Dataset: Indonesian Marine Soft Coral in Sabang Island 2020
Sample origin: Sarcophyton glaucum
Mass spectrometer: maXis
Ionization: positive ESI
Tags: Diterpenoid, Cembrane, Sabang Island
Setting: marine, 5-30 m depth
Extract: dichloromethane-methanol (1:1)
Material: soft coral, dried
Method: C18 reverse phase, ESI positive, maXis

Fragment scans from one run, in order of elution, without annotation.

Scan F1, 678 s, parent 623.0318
peak_mz: 623.0309 540.0042 477.9844 558.0145 393.9612 475.9882 455.9839 331.9420 413.9677 541.0046 415.9646 289.9309 351.9511 457.9807 559.0161 291.9273 395.9602 329.9469 269.9225 290.9152 478.9764 373.9557
intensity: 100 90 35 23 21 20 18 14 14 11 10 8 7 7 5 4 4 4 4 4 4 4

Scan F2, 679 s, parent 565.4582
peak_mz: 565.4560 563.4422 307.1940 309.2088 310.3082 226.9356 81.0362 133.0768 562.5374 158.9424 135.0889 121.0713 310.2083 264.2519 145.0751 282.2587 265.2601 143.0611 299.2923 107.0573 563.3553 79.0214
intensity: 100 12 10 9 7 6 5 5 4 4 4 4 3 3 3 3 3 2 2 2 2 2

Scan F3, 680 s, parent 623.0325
peak_mz: 623.0318 540.0042 477.9853 558.0152 393.9651 475.9912 455.9831 415.9644 413.9698 541.0084 351.9504 331.9427 289.9316 457.9785 333.9378 353.9453 290.9138 391.9657
intensity: 100 87 31 27 18 18 17 14 12 11 10 9 7 5 5 5 5 4

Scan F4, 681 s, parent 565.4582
peak_mz: 565.4572 563.4420 307.1901 309.2087 310.3037 93.0383 133.0770 158.9412 226.9330 149.0729 264.2482 157.0790 109.0704 308.1935 199.1301 161.1115 173.1108 107.0554 237.0655 149.1084 105.0384 235.1141
intensity: 100 18 10 8 5 5 4 4 4 3 3 3 3 3 2 2 2 2 2 2 2 2

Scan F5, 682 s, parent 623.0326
peak_mz: 623.0322 540.0040 477.9839 558.0175 393.9637 475.9901 455.9785 413.9733 415.9694 331.9429 541.0081 351.9495 289.9299 290.9149 247.9178 457.9761 269.9206 559.0229 395.9611
intensity: 100 77 31 25 19 17 13 12 12 11 10 7 5 4 4 4 4 4 3

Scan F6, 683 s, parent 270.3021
peak_mz: 270.3016 186.2022 226.2339 187.2038 268.2495 184.1843 226.1998
intensity: 100 43 16 9 8 6 5

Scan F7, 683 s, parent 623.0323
peak_mz: 623.0331 540.0042 477.9858 558.0167 475.9902 415.9661 393.9656 455.9822 331.9434 541.0076 290.9142 351.9502 413.9707 457.9802 353.9452 289.9300 373.9576 311.9337 291.9266 395.9598 478.9837 333.9378
intensity: 100 89 30 26 19 17 15 14 12 12 11 9 8 7 5 5 5 5 5 5 4 4

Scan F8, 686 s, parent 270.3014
peak_mz: 270.3021 186.2016 226.2355 187.0796 230.1210 254.2283
intensity: 100 19 17 7 6 5

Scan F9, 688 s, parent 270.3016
peak_mz: 270.3008 186.2012 226.2385 268.2504 254.2332 69.0350 187.2064
intensity: 100 30 17 12 7 5 4

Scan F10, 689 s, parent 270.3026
peak_mz: 270.3017 186.2019 230.1225 226.2368 209.1681 268.2537
intensity: 100 24 7 5 4 3

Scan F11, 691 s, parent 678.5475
peak_mz: 678.5504 614.5494 422.3023 615.5521 358.2968 423.3010 676.5283 424.2992 616.5577 101.0410 290.2348 226.9340 332.2577 407.3103 251.1187 331.2558 373.1973 359.3013 359.2103
intensity: 100 30 28 18 16 7 5 5 4 4 3 3 3 3 3 3 3 2 2

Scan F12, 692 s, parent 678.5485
peak_mz: 678.5476 422.3012 614.5504 358.3015 423.3044 615.5466 359.3012 616.5491 136.0493 676.5198 675.5461 357.2017 343.2162 158.9413 226.9352
intensity: 100 39 33 14 11 11 7 6 6 3 3 2 2 2 2

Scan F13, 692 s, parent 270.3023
peak_mz: 270.3020 186.2009 226.2367 85.0708 97.0691 254.2397
intensity: 100 44 13 6 5 5

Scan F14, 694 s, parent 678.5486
peak_mz: 678.5457 422.3014 614.5463 358.2979 615.5493 423.3031 616.5574 359.2998 360.3162 675.4181 376.3122 675.5739 351.1911 357.1976 383.3580 191.0424
intensity: 100 40 30 11 10 9 4 4 3 3 2 2 2 2 2 2

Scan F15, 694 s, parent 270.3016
peak_mz: 270.3023 186.2005 184.1920 102.0981 226.2333 227.2352 187.2034
intensity: 100 35 11 8 6 5 5

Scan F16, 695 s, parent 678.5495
peak_mz: 678.5487 422.2941 614.5515 615.5481 358.3018 423.3009 136.0463 616.5633 150.0649 359.2942 363.1713 407.1888 335.1777 439.2740 675.5396
intensity: 100 29 27 12 12 11 7 5 4 4 3 3 3 3 3

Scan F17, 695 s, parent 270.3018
peak_mz: 270.3019 186.2018 226.2386 83.0526 97.0702 243.0676
intensity: 100 24 24 6 5 4

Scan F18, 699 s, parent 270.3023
peak_mz: 270.3008 186.2008 226.2352 211.0755 83.0516 172.0667 227.2331 148.0615 254.2323
intensity: 100 43 24 6 6 5 5 5 5

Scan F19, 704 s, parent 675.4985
peak_mz: 293.1251 675.4956 294.1288 331.2408 425.2079 223.0770 226.9371 614.5464 437.2043
intensity: 100 74 24 4 3 3 3 3 3

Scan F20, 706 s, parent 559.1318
peak_mz: 559.1273 557.3259 237.0926 251.1398
intensity: 100 13 10 8

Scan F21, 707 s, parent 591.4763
peak_mz: 591.4771 307.1943 588.5540 335.2429 589.5566 310.3015 589.4348 237.0968 293.1250 241.1803 308.1935 363.2779 335.2164 311.3040 149.0693
intensity: 100 25 22 15 10 7 6 6 5 5 5 5 5 5 5

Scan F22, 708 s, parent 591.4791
peak_mz: 591.4805 307.1916 335.2446 588.5414 589.5246 336.2477 149.0692 589.4005 308.1964 95.0162 262.2395 211.1300 323.0027 93.0351 237.0970 122.0815 357.3818
intensity: 100 26 17 11 9 6 5 5 4 4 3 3 3 3 3 3 3

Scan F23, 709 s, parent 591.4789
peak_mz: 591.4741 307.1953 335.2466 588.5531 336.2461 308.1904 589.3959 309.1558 123.0885 216.0750 237.0940 559.2922 131.0615 105.0376 149.0695 252.9507 589.5693 95.0178 133.0769 149.1050 175.1256 589.1112
intensity: 100 17 14 8 5 5 5 3 3 3 3 3 3 3 3 2 2 2 2 2 2 2

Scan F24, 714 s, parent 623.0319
peak_mz: 623.0306 540.0050 477.9849 558.0152 475.9899 393.9646 455.9836 413.9699 415.9672 541.0060 331.9442 351.9496 457.9850 289.9291 269.9275 287.9323 353.9460 395.9613 349.9533 373.9558 290.9172 125.9647
intensity: 100 91 34 28 24 21 16 15 13 13 10 10 8 7 5 5 5 5 4 4 4 4

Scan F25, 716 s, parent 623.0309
peak_mz: 540.0045 623.0311 477.9847 393.9630 558.0147 455.9805 475.9907 415.9674 541.0081 413.9689 331.9436 351.9508 289.9315 457.9766 478.9750 290.9142 353.9457 287.9309 269.9200 373.9585 391.9707 538.0112
intensity: 100 97 40 27 23 22 18 14 14 13 11 8 7 6 6 5 5 5 4 4 4 4

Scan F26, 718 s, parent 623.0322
peak_mz: 623.0323 540.0035 477.9846 558.0164 475.9886 393.9647 455.9838 413.9722 541.0061 331.9428 415.9653 351.9488 289.9291 311.9334 457.9797 291.9259 478.9799 395.9589
intensity: 100 82 31 29 22 21 16 12 12 10 9 7 6 5 4 4 4 4

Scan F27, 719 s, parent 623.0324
peak_mz: 623.0311 540.0030 477.9859 558.0143 393.9627 475.9872 455.9824 415.9646 331.9435 413.9748 541.0118 351.9501 289.9306 457.9824 290.9177 559.0166
intensity: 100 83 27 25 20 15 11 9 7 6 6 5 5 5 5 4

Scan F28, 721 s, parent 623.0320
peak_mz: 623.0325 540.0038 477.9843 558.0161 393.9639 475.9901 415.9653 455.9798 541.0060 457.9782 331.9433 413.9730 349.9538 351.9527
intensity: 100 67 29 19 12 11 10 9 6 6 6 6 4 3

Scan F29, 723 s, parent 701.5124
peak_mz: 293.1231 701.5132 294.1273 226.9336 295.1293
intensity: 100 92 15 7 5

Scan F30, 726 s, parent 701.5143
peak_mz: 701.5118 293.1241 294.1281 226.9345 158.9394
intensity: 100 97 17 7 3
